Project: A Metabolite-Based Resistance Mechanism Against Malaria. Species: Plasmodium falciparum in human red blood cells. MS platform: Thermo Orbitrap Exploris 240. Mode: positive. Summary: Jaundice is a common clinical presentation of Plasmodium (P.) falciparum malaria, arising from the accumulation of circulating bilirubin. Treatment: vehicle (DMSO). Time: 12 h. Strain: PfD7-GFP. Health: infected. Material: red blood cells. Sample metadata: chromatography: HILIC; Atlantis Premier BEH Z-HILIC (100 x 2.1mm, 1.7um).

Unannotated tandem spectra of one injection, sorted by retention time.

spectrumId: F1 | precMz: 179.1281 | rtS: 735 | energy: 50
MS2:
104.9831   955
106.5026   889
111.6027   729
131.5350   839
150.9476   862
159.7541   1000
164.7448   853
$$$$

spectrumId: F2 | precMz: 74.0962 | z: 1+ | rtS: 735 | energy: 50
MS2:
46.0650   105
74.0964   1000
$$$$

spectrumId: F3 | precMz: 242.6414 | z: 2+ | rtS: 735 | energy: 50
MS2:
56.0245   73
58.0650   822
67.0544   226
70.0287   98
70.0653   87
74.0235   250
84.0807   1000
85.0649   78
88.0392   652
98.0783   161
99.0076   100
114.3191   76
128.1077   105
134.0448   267
150.0909   72
153.6128   230
180.9020   71
185.1288   206
195.1132   99
195.1497   129
197.6444   73
240.1699   575
242.6424   248
306.2181   343
334.2136   82
351.2385   141
369.2506   155
411.0871   76
$$$$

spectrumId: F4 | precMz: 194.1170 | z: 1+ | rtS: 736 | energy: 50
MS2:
58.0652   300
107.0494   206
135.0440   1000
163.8583   74
194.1173   596
$$$$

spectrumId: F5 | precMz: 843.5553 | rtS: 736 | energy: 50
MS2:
975.0547   886
2438.4158   1000
$$$$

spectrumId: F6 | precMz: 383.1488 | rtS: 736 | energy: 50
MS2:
126.9911   300
127.0326   950
154.0605   333
204.0920   300
225.0605   313
280.0872   1000
339.1582   376
$$$$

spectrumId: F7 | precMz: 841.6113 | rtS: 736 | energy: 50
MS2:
691.6190   1000
831.8430   819
$$$$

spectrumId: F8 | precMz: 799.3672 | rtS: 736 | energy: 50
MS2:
405.3820   670
419.5278   671
424.6934   841
442.1559   701
458.3480   938
458.4370   599
480.4832   815
481.9283   809
507.5392   1000
533.7620   809
548.5543   706
626.7570   690
643.1722   785
657.5332   743
662.7784   724
673.2618   746
764.8569   941
773.6742   839
$$$$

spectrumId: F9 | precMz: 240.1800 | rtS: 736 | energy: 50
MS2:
229.6550   1000
$$$$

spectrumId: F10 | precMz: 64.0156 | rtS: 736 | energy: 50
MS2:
40.1718   718
40.6481   710
40.7963   846
41.2805   1000
42.4761   758
44.1530   802
45.9964   679
47.0079   876
47.6888   757
48.3601   960
48.5002   777
51.2359   726
51.9906   812
54.6306   916
56.1823   876
56.6449   899
58.0150   857
58.5441   913
58.6615   789
60.3845   788
61.9534   714
$$$$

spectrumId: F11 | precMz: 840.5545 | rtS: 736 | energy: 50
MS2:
110.0713   1000
120.0808   242
606.0208   207
613.7828   215
$$$$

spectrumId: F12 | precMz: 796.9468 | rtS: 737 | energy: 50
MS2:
630.6895   1000
$$$$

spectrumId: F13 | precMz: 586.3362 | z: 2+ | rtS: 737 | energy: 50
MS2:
123.0114   804
128.1664   769
129.1027   869
185.1649   1000
340.5997   722
632.1223   768
$$$$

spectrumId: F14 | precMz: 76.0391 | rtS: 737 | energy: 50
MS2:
59.6385   675
76.0394   1000
$$$$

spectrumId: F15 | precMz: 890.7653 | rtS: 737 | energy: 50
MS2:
805.3962   1000
$$$$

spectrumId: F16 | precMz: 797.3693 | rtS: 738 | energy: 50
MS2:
884.7755   764
1124.4834   681
1153.3220   887
5929.9033   1000
$$$$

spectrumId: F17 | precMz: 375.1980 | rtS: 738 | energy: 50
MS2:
51.9280   404
70.0651   895
115.0866   479
265.9353   409
375.1987   1000
$$$$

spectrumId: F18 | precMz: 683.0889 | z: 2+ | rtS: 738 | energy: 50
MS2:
162.2060   774
169.1353   738
228.4181   1000
335.0693   819
365.8561   812
423.7029   785
959.2387   904
$$$$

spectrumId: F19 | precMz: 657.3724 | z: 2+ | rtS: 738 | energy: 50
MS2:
185.1656   1000
313.8562   737
494.8272   812
833.0544   738
833.2794   799
$$$$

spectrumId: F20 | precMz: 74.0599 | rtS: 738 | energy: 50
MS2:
46.0650   1000
74.0600   52
$$$$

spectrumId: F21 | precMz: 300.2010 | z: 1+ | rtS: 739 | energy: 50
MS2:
56.6657   811
62.2451   730
64.8387   851
70.7779   850
84.9176   777
89.0595   1000
113.4714   813
120.6332   823
129.3005   776
$$$$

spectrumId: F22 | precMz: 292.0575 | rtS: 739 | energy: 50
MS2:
59.9305   88
59.9544   95
80.0493   1000
97.0285   380
$$$$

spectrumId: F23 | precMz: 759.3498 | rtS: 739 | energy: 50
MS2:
86.0964   464
110.0713   1000
206.8065   435
350.2061   357
426.3063   620
$$$$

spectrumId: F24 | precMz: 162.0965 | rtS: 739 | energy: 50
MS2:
87.0737   118
98.0613   67
100.0770   70
115.0879   1000
162.0967   124
$$$$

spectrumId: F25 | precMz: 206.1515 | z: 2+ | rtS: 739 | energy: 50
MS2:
51.2641   76
51.6611   81
58.0651   151
67.1178   91
70.0651   163
84.0808   219
134.9720   82
199.4606   82
206.1512   1000
241.1557   122
308.5204   88
354.6816   97
$$$$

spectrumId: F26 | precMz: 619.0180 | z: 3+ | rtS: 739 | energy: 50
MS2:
215.2063   746
230.0488   656
263.7144   695
305.1908   811
792.9406   686
860.2036   855
1159.2568   707
1765.2756   1000
$$$$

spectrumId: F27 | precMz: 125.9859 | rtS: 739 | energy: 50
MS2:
42.4979   865
53.9652   806
108.0442   1000
$$$$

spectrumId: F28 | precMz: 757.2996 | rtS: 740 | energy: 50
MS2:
84.0810   702
86.0959   447
109.1315   316
110.0714   1000
129.1024   500
173.1812   309
238.1203   352
288.9179   358
$$$$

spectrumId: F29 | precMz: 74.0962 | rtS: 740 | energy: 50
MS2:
46.0651   103
74.0964   1000
$$$$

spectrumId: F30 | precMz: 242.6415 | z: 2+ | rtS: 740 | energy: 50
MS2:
58.0650   694
67.0542   189
70.0290   72
70.0653   58
74.0235   164
84.0806   1000
85.0652   91
88.0391   644
98.0785   112
99.0079   83
116.0341   100
128.1070   105
134.0445   249
153.6124   258
176.1232   51
185.1279   274
195.1134   51
195.1486   109
197.6448   70
233.6361   75
234.1299   70
240.1703   583
242.6423   333
306.2173   372
307.2230   61
334.2130   106
351.2397   186
369.2486   199
$$$$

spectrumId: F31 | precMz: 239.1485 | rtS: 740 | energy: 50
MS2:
70.0651   291
88.0755   507
89.0597   1000
112.0995   277
131.1181   789
152.0377   360
$$$$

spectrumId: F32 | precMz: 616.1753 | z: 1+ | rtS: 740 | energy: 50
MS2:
482.1163   90
483.1270   190
497.1384   455
498.1512   804
557.1608   868
616.1736   1000
$$$$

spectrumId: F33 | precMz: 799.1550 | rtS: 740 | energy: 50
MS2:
84.0805   876
86.0966   493
110.0715   1000
178.1616   425
358.3162   409
367.8535   428
550.0207   412
$$$$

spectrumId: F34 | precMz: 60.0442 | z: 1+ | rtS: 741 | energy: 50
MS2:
42.0337   16
43.0178   352
60.0443   1000
$$$$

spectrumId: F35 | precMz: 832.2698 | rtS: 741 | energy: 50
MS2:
110.0715   1000
120.0810   463
127.9255   469
129.1014   552
222.0577   507
$$$$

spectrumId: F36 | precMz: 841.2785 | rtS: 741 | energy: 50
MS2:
654.3545   1000
$$$$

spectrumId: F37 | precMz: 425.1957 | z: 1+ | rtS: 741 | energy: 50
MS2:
61.3664   458
122.8326   379
145.5859   378
219.0697   1000
228.4175   425
274.4267   434
278.1419   756
$$$$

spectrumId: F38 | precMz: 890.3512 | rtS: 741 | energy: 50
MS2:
892.7571   914
2597.4453   1000
$$$$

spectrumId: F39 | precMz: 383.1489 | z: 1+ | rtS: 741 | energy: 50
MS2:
50.2347   585
68.6452   543
96.1428   574
98.4768   529
127.0323   1000
158.0426   536
280.0871   690
$$$$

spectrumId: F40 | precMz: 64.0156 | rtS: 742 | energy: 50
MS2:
59.9263   978
61.5900   1000
$$$$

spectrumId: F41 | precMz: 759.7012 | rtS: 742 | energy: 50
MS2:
110.0713   1000
300.9521   448
436.9254   486
550.9677   429
$$$$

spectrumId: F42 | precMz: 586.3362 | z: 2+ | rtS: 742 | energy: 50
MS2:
124.5342   337
129.1024   1000
151.1893   326
174.7895   362
185.1647   791
213.1603   500
222.9152   358
245.2227   355
436.7485   655
$$$$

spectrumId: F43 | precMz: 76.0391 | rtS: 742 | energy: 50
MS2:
41.1601   465
76.0394   1000
$$$$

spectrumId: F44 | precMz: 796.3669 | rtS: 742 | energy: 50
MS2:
86.0960   334
110.0715   1000
138.8583   347
485.3920   388
647.4698   373
659.4776   372
718.4872   435
$$$$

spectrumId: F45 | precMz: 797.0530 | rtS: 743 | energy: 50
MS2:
499.5637   757
737.6370   1000
$$$$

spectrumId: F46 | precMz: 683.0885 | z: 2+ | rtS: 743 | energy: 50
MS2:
228.4162   1000
329.2277   833
$$$$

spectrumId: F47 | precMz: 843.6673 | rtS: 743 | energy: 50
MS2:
94.7040   191
110.0712   1000
110.5692   189
129.1019   482
142.6192   188
587.8141   240
$$$$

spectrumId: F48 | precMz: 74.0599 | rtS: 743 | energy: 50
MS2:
46.0651   1000
74.0600   45
$$$$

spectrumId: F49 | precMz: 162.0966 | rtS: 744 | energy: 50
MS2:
87.0739   106
98.0618   55
100.0773   83
115.0880   1000
162.0973   121
$$$$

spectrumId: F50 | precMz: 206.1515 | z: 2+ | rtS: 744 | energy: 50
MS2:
58.0652   368
70.0651   148
72.9438   106
84.0147   109
84.0807   343
93.0615   106
180.0063   99
201.3537   110
206.1514   1000
239.4889   118
$$$$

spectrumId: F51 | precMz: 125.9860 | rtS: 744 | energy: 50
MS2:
62.8005   811
81.3334   760
85.6933   883
101.9912   856
108.0445   1000
108.3529   917
119.2783   853
$$$$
